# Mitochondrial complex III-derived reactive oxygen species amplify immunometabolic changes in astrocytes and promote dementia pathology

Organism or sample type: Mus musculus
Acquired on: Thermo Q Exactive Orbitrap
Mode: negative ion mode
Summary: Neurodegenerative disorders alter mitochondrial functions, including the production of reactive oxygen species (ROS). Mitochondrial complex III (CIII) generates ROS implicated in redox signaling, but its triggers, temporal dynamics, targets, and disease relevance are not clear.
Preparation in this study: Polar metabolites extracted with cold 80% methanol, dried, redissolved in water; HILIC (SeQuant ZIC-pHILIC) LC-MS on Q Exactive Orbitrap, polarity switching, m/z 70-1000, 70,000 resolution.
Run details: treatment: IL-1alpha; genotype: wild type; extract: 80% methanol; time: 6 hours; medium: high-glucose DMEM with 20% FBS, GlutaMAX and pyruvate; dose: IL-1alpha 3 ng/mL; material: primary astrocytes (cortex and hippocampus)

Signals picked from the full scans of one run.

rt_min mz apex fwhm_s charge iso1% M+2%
15.47 604.976 1.2e5 18 - - -
15.47 543.965 4.4e4 23 - - -
15.49 234.913 1.5e5 35 - - -
15.49 330.901 8.9e4 18 - - -
15.49 312.891 8.9e4 28 - - -
15.49 262.039 6.3e4 17 - - -
15.49 253.924 3.7e4 28 - - -
15.49 421.123 3.6e4 31 - - -
15.49 348.912 3.2e4 26 - - -
15.49 116.983 3.1e4 37 - - -
15.49 168.991 3.0e4 19 - - -
15.49 320.962 2.8e4 17 - - -
15.51 323.146 1.5e5 26 - - -
15.53 132.868 4.0e4 52 - - -
15.53 96.973 2.8e4 19 - - -
15.58 265.148 4.2e4 30 - - -
15.58 690.058 3.1e4 22 - - -
15.60 191.012 1.2e5 20 - - -
15.60 234.976 3.6e4 35 - - -
15.62 140.072 2.9e4 161 - - -
15.64 215.033 7.2e4 19 - - -
15.64 121.041 2.5e4 20 - - -
15.66 240.871 1.1e5 18 - - -
15.66 274.887 2.6e4 14 - - -
15.68 238.870 9.3e4 18 - - -
15.68 237.871 7.4e4 19 - - -
15.68 234.872 6.8e4 18 - - -
15.68 242.873 5.0e4 18 - - -
15.68 239.871 4.9e4 20 - - -
15.68 162.893 4.9e4 19 - - -
15.68 236.870 4.4e4 21 - - -
15.68 137.987 3.7e4 106 - - -
15.68 156.895 3.1e4 13 - - -
15.68 159.894 2.7e4 20 - - -
15.68 186.041 2.6e4 25 - - -
15.70 191.029 7.4e4 9 - - -
15.70 160.892 3.0e4 23 - - -
15.72 162.041 3.8e4 70 - - -
15.72 232.902 3.7e4 78 - - -
15.74 402.995 1.8e5 15 - - -
